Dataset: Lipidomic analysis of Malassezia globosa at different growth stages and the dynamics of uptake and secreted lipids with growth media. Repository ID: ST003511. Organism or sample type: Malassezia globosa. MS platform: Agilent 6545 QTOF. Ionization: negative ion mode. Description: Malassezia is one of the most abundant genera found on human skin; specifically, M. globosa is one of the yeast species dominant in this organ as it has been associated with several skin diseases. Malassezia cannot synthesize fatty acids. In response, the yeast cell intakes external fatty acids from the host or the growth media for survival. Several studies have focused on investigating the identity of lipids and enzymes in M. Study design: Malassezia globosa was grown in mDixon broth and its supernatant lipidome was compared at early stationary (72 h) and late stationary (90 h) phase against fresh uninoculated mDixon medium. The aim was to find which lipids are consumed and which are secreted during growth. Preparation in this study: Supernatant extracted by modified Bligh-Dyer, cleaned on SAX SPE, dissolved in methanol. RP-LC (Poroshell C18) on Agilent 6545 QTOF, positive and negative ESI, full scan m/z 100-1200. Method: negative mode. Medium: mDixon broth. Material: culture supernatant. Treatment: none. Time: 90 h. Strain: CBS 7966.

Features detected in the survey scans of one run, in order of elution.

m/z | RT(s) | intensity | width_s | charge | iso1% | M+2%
311.170 | 1764 | 1.3e3 | 6 | - | - | -
130.018 | 1765 | 2.1e3 | 1 | - | - | -
223.021 | 1765 | 1.2e3 | 9 | - | - | -
199.019 | 1766 | 9.7e2 | 3 | - | - | -
174.956 | 1768 | 1.4e3 | 2 | - | - | -
207.010 | 1770 | 1.3e3 | 4 | - | - | -
176.020 | 1771 | 1.6e3 | 17 | - | - | -
104.998 | 1771 | 1.5e3 | 1 | - | - | -
203.018 | 1772 | 1.1e3 | 9 | - | - | -
166.908 | 1774 | 9.5e2 | 6 | - | - | -
1036.993 | 1775 | 9.4e2 | 6 | - | - | -
154.015 | 1776 | 9.8e2 | 5 | - | - | -
146.962 | 1778 | 1.1e3 | 10 | - | - | -
221.800 | 1780 | 1.4e3 | 7 | - | - | -
174.956 | 1780 | 1.3e3 | 3 | - | - | -
222.023 | 1781 | 1.3e3 | 7 | - | - | -
119.025 | 1781 | 1.3e3 | 3 | - | - | -
182.921 | 1782 | 9.7e2 | 9 | - | - | -
107.014 | 1782 | 9.6e2 | 2 | - | - | -
223.020 | 1783 | 1.1e3 | 7 | - | - | -
134.877 | 1783 | 9.3e2 | 13 | - | - | -
138.860 | 1785 | 1.1e3 | 3 | - | - | -
181.009 | 1787 | 9.4e2 | 10 | - | - | -
805.986 | 1788 | 1.0e3 | 5 | - | - | -
178.017 | 1789 | 2.2e3 | 2 | - | - | -
232.764 | 1791 | 9.9e2 | 1 | - | - | -
132.879 | 1791 | 1.0e3 | 19 | - | - | -
205.013 | 1792 | 2.2e3 | 2 | - | - | -
163.908 | 1793 | 1.1e3 | 5 | - | - | -
130.996 | 1794 | 1.0e3 | 3 | - | - | -
107.013 | 1795 | 1.0e3 | 5 | - | - | -
104.001 | 1795 | 9.9e2 | 2 | - | - | -
182.988 | 1796 | 1.7e3 | 4 | - | - | -
104.997 | 1798 | 1.3e3 | 7 | - | - | -
105.017 | 1798 | 1.2e3 | 2 | - | - | -
130.017 | 1799 | 1.8e3 | 3 | - | - | -
219.029 | 1799 | 1.2e3 | 3 | - | - | -
132.879 | 1802 | 9.3e2 | 8 | - | - | -
157.872 | 1803 | 1.4e3 | 7 | - | - | -
202.019 | 1803 | 9.8e2 | 8 | - | - | -
207.009 | 1804 | 1.2e3 | 2 | - | - | -
179.014 | 1807 | 1.6e3 | 6 | - | - | -
121.041 | 1807 | 1.0e3 | 3 | - | - | -
225.796 | 1809 | 1.4e3 | 3 | - | - | -
146.963 | 1809 | 9.9e2 | 7 | - | - | -
174.956 | 1810 | 1.2e3 | 2 | - | - | -
223.021 | 1812 | 1.1e3 | 10 | - | - | -
119.025 | 1813 | 1.6e3 | 2 | - | - | -
176.020 | 1813 | 1.4e3 | 10 | - | - | -
179.013 | 1814 | 1.6e3 | 10 | - | - | -
152.020 | 1815 | 1.6e3 | 2 | - | - | -
116.026 | 1816 | 1.7e3 | 3 | - | - | -
223.020 | 1816 | 9.2e2 | 7 | - | - | -
114.936 | 1817 | 1.2e3 | 10 | - | - | -
107.025 | 1818 | 1.4e3 | 2 | - | - | -
178.017 | 1821 | 1.3e3 | 10 | - | - | -
284.269 | 1822 | 1.0e3 | 3 | - | - | -
174.956 | 1824 | 1.2e3 | 4 | - | - | -
104.997 | 1824 | 1.1e3 | 4 | - | - | -
146.963 | 1826 | 1.2e3 | 7 | - | - | -
221.024 | 1828 | 1.6e3 | 8 | - | - | -
134.877 | 1828 | 9.4e2 | 12 | - | - | -
223.020 | 1830 | 1.1e3 | 4 | - | - | -
203.017 | 1831 | 1.2e3 | 6 | - | - | -
130.017 | 1833 | 2.0e3 | 2 | - | - | -
178.017 | 1836 | 1.3e3 | 4 | - | - | -
109.009 | 1838 | 9.8e2 | 7 | - | - | -
134.878 | 1840 | 9.3e2 | 3 | - | - | -
339.328 | 1843 | 1.2e3 | 2 | - | - | -
146.962 | 1843 | 1.0e3 | 3 | - | - | -
114.936 | 1847 | 1.2e3 | 5 | - | - | -
106.041 | 1847 | 9.2e2 | 9 | - | - | -
220.028 | 1848 | 1.4e3 | 8 | - | - | -
182.988 | 1849 | 1.1e3 | 2 | - | - | -
223.022 | 1850 | 1.1e3 | 3 | - | - | -
